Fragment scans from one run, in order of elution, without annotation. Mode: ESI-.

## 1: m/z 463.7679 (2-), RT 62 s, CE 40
86.7459 5
99.9248 8
116.9232 6
128.5471 5
133.5154 5
140.0103 5
153.1453 5
154.1901 5
196.0370 7
220.0607 34
267.2327 100
279.7712 7
283.8003 13
335.3943 5
345.3376 5
418.9254 6
747.5065 6
838.6496 6

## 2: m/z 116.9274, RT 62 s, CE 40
99.9246 17
100.9248 1
116.9276 100

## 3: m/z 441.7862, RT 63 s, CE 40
58.2816 35
64.9795 34
78.1177 30
92.6722 35
103.9186 46
221.6379 50
221.6644 100
283.8011 50
312.4561 30

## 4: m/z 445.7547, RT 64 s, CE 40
55.0588 44
103.9191 65
104.0851 49
115.8383 44
163.9592 42
180.0377 52
216.9940 49
224.8309 100
224.8532 58
227.0121 44
233.0545 45
297.8260 93
311.7758 48

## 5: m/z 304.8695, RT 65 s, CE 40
74.9526 37
85.9285 21
87.9240 32
97.0076 11
99.9247 25
101.9233 33
102.9469 19
103.9189 50
114.9869 17
118.9424 81
130.9423 14
130.9824 46
146.9376 20
146.9600 30
158.9773 61
162.9321 51
174.9549 38
187.8694 16
191.8640 19
218.9597 100
246.8106 32
247.8098 27
260.8790 25

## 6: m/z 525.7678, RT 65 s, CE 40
59.9138 26
194.8467 28
218.0807 100
218.1245 39
218.1652 28
224.8335 42
224.8550 40
273.2031 29
307.8540 51
374.9557 32

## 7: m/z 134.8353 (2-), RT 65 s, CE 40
75.0075 59
218.4755 100

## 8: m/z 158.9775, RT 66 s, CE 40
70.9976 7
86.9925 14
102.9874 38
114.9875 7
130.9825 100
131.9832 4
158.9773 7

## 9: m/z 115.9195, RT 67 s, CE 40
99.9246 100
115.9196 68

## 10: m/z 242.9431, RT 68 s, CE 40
118.9650 20
146.9600 78
174.9551 100

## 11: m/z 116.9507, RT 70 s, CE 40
99.9245 100
100.9246 10
116.9526 8

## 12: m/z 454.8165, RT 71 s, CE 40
146.9597 38
174.9549 39
175.0612 11
203.1513 14
219.1987 100
304.9133 22
344.0938 13
355.3387 12
356.8829 12

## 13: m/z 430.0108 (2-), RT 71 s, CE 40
78.9578 100
92.0728 8
99.9245 8
108.0110 8
133.4426 8
135.3816 8
174.9541 10
196.6050 8
204.6288 7
211.7685 9
220.4033 49
419.3449 10
422.8179 9
575.9611 10
601.6183 9
614.5361 8
641.3527 9
652.3932 9

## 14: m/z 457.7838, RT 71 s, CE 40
103.9188 28
221.2321 100
258.1343 19
273.9795 21
281.3225 20

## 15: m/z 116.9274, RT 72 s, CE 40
99.9245 17
100.9245 1
116.9276 100

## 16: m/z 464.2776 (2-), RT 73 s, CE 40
78.9579 6
161.5215 5
162.2650 5
185.2927 5
192.9286 6
196.0373 9
214.9902 5
218.4241 34
218.4496 11
267.2326 100
267.3035 5
279.7685 8
283.8002 18
311.8523 5
395.7800 6
464.2777 46
498.3216 5
532.0421 5
630.4556 6

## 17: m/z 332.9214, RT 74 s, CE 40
87.9230 6
92.9192 7
94.9251 9
99.9243 9
112.9842 100
136.9085 13
180.8993 10
180.9722 7

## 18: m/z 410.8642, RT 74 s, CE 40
53.9352 9
83.9299 10
87.9238 13
92.9183 28
99.9239 11
102.9474 96
136.9085 37
146.9373 95
164.8487 19
174.9540 13
180.8980 16
190.9275 100
206.8954 12
219.8497 64
252.8301 23
258.9152 12
342.8260 24

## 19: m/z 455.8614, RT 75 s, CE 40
102.9477 13
103.9194 19
219.0707 100
235.9260 52
307.8571 21
313.2709 13

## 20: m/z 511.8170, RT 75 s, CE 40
52.5557 31
52.5906 26
52.9459 28
55.5944 28
58.1300 29
78.5079 32
83.3378 25
152.7211 33
186.6336 27
224.1695 49
307.8560 100

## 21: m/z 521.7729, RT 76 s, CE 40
103.9184 39
136.8988 30
218.1017 100
218.1462 55
224.8353 37
224.8574 35
307.8547 95
482.3099 32

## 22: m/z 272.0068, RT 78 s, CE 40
78.9578 53
140.0107 42
152.9947 14
214.0479 100
220.2623 4
272.0071 16

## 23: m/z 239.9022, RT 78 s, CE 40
78.9578 55
103.9189 7
134.8935 3
136.9085 5
147.8912 3
150.9144 3
160.8411 8
163.8855 10
165.9020 4
166.9093 14
178.8826 5
181.8965 69
182.9039 6
183.9122 100
184.9197 3
195.9124 4
195.9456 10
196.8946 13
201.9228 6
219.8456 8
221.8415 7
239.9007 4

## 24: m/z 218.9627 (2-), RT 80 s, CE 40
50.7384 5
54.9601 7
60.6884 5
61.9872 13
78.9578 7
86.2918 6
87.9242 6
99.4577 5
99.9248 34
100.9248 10
103.9191 15
107.5388 5
116.9276 6
117.3915 5
124.8900 10
127.1402 5
127.8690 36
128.8690 27
129.8662 100
130.8741 13
136.2794 6
154.9463 48
159.8586 33
160.8434 9
160.8601 21
161.8561 89
166.8644 10
172.9570 48
174.8627 21
184.8763 18
189.8506 27
201.8338 18
201.8793 8
221.7064 27
232.1270 7

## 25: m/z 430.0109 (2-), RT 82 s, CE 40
62.5505 11
74.4760 10
78.9578 100
218.7400 20
218.7827 19
224.8515 15
250.0147 12
285.9490 13
355.8656 12
382.0245 11
624.0944 11

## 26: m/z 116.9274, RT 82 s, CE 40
99.9246 17
100.9248 1
116.9276 100

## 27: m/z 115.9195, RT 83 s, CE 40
99.9247 100
115.9196 58

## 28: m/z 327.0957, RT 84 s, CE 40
78.9578 100
87.9240 14
90.9322 12
92.9192 16
99.9247 10
102.9476 30
103.9189 16
104.9268 12
106.9424 9
120.9381 18
136.9087 31
146.9377 34
152.9949 20
164.8349 9
171.0054 49
174.9564 10
178.8577 27
180.8989 19
190.9274 23
195.8490 8
220.7631 19
220.7896 29
231.1343 10
236.8587 9
242.0460 10
281.8528 8
310.0695 29
327.0964 73

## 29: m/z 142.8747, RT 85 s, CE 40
61.6088 42
63.9536 46
75.0077 100
82.8119 41
84.7892 42

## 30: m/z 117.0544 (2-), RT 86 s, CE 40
99.9246 100
100.9247 10

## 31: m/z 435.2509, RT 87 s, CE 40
63.9030 14
78.9581 19
89.9447 13
99.9245 30
218.7579 13
224.8448 23
267.2329 100
363.6957 16
435.2556 38

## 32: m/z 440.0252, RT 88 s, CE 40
71.9668 41
78.9580 46
108.9461 44
127.1168 40
134.1020 40
171.9456 100
328.2790 48
396.0393 93
440.0273 97

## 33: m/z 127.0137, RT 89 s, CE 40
86.0236 16
127.0134 100

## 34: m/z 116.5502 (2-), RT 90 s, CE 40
99.9245 100

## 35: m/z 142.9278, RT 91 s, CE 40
65.0106 5
75.0075 100
113.9253 6
114.9880 6

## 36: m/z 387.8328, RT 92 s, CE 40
63.0243 14
68.0276 17
99.9246 35
103.9191 18
130.9426 18
183.9135 17
202.0638 14
212.1795 15
219.1768 34
219.2030 100
285.8492 16
363.7563 15

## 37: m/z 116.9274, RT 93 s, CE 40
99.9246 17
100.9247 1
116.9277 100

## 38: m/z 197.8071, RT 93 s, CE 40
61.9871 15
87.9240 8
103.9189 72
108.9136 5
108.9342 5
122.8929 37
123.9009 20
141.9115 20
153.8994 8
160.8410 38
162.8381 100
169.9066 14
197.8072 81

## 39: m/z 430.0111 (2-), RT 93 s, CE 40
66.2457 5
78.9578 100
89.5605 6
97.5826 6
218.2463 19
218.2726 57
289.8128 7
303.4466 10
399.9206 7
669.7971 8

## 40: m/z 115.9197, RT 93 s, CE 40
99.9247 100
115.9196 66

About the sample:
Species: Edwardsiella tarda
Instrument: Agilent 6470A
Strain: ATCC 15947
Medium: M9 minimal medium
Time: 5 h
Material: Bacterial cells
Treatment: control (no arginine)
Run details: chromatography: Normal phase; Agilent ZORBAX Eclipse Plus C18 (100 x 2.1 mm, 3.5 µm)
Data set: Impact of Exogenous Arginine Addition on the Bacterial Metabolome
